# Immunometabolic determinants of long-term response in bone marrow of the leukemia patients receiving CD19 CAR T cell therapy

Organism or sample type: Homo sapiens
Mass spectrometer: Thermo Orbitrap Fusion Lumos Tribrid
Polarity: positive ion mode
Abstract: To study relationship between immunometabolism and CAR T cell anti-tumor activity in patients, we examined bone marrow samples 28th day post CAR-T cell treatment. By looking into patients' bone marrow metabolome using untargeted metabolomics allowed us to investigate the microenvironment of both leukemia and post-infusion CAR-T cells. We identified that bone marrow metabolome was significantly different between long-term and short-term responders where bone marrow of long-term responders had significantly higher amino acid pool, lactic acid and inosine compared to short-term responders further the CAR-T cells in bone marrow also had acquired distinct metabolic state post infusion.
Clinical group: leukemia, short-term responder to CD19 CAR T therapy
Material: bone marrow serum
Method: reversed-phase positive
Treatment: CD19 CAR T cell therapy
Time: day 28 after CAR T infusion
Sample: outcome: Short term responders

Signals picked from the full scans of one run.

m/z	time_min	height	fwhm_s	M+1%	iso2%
500.379	8.96	1.7e6	7	22	-
100.510	8.99	3.3e6	3	-	-
610.427	8.99	6.8e5	5	82	-
456.353	9.01	1.3e6	7	33	-
335.220	9.01	1.0e6	3	-	-
277.216	9.01	8.8e5	3	-	-
480.345	9.02	3.4e6	19	32	-
419.302	9.02	8.1e5	2	-	-
269.138	9.02	7.5e5	4	-	-
449.349	9.02	6.7e5	2	-	-
412.327	9.03	7.9e5	6	-	-
526.265	9.04	3.6e6	2	35	-
460.204	9.04	3.4e6	3	25	-
255.195	9.04	1.3e6	3	-	-
237.185	9.04	1.3e6	3	-	-
531.220	9.04	9.0e5	2	-	-
566.401	9.04	6.5e5	6	46	-
112.018	9.05	3.7e6	28	-	-
311.186	9.05	2.8e6	3	-	-
398.327	9.05	2.8e6	3	27	-
331.002	9.06	2.3e6	3	-	-
251.000	9.06	1.1e6	3	-	-
171.138	9.06	9.9e5	3	-	-
252.997	9.06	7.0e5	2	-	-
343.209	9.07	6.6e5	3	-	-
172.170	9.08	2.2e6	2	-	-
362.217	9.08	1.9e6	11	-	-
778.551	9.09	9.3e5	7	42	-
262.253	9.09	9.0e5	3	-	-
382.280	9.09	7.3e5	2	-	-
378.240	9.10	2.4e6	3	28	-
330.337	9.10	1.7e6	2	-	-
480.213	9.10	7.4e5	2	-	-
390.249	9.10	7.3e5	9	-	-
734.526	9.11	1.4e6	8	42	-
178.287	9.11	8.6e5	3	-	-
690.500	9.12	1.9e6	8	38	-
549.375	9.13	6.7e5	21	-	-
581.406	9.14	6.4e5	6	-	-
194.118	9.15	4.2e6	3	-	-
559.392	9.15	6.9e5	9	65	-
646.474	9.16	2.4e6	8	31	9
548.371	9.16	2.2e6	17	-	-
178.287	9.16	1.5e6	3	-	-
515.366	9.16	1.1e6	7	-	-
165.983	9.16	6.6e5	83	-	-
427.167	9.16	6.4e5	3	-	-
285.095	9.17	2.3e6	3	16	-
140.986	9.17	2.1e6	23	-	-
537.380	9.17	8.8e5	7	66	-
429.183	9.17	8.6e5	3	-	-
378.212	9.18	2.9e6	3	18	-
356.352	9.18	9.5e5	2	-	-
602.448	9.19	3.0e6	7	29	-
123.080	9.19	2.5e6	69	-	-
493.353	9.19	1.3e6	7	23	-
406.244	9.19	9.6e5	3	-	-
515.868	9.19	7.3e5	6	-	-
540.366	9.20	2.5e6	3	25	-
471.340	9.20	1.4e6	7	59	-
454.115	9.21	7.8e5	2	-	-
235.133	9.22	7.3e5	7	-	-
493.855	9.22	7.1e5	7	41	-
676.465	9.22	7.0e5	5	-	-
558.421	9.23	2.8e6	6	30	-
453.168	9.23	1.7e6	2	-	-
632.439	9.23	1.1e6	7	60	-
281.138	9.23	1.1e6	3	-	-
654.453	9.23	8.1e5	9	74	-
712.494	9.23	6.6e5	5	56	-
119.085	9.24	4.4e6	3	-	-
250.119	9.24	1.7e6	2	-	-
178.287	9.24	1.5e6	3	-	-
135.080	9.24	1.3e6	3	-	-
880.620	9.24	7.2e5	10	42	-
449.327	9.25	1.4e6	7	63	-
279.232	9.25	8.4e5	3	-	-
450.358	9.26	1.4e6	2	-	-
610.427	9.26	1.2e6	9	76	-
514.395	9.27	2.5e6	7	29	-
836.594	9.27	1.2e6	8	50	-
588.916	9.27	1.2e6	8	37	-
335.220	9.28	8.1e5	6	-	-
427.314	9.29	1.1e6	8	39	-
313.238	9.29	8.1e5	5	-	-
209.190	9.29	7.6e5	4	-	-
792.568	9.30	2.8e6	7	45	15
116.962	9.30	2.3e6	25	-	-
383.168	9.30	6.3e5	6	-	-
115.964	9.31	2.4e6	38	-	-
588.413	9.31	1.8e6	8	-	-
112.018	9.32	5.0e6	16	-	-
470.369	9.32	2.4e6	6	23	-
566.401	9.32	2.1e6	7	63	-
178.287	9.32	1.4e6	5	-	-
544.387	9.32	3.0e6	7	49	-
748.542	9.33	3.4e6	7	39	-
705.486	9.33	1.0e6	7	44	-
513.861	9.33	8.2e5	8	-	-
209.154	9.33	7.9e5	3	-	-
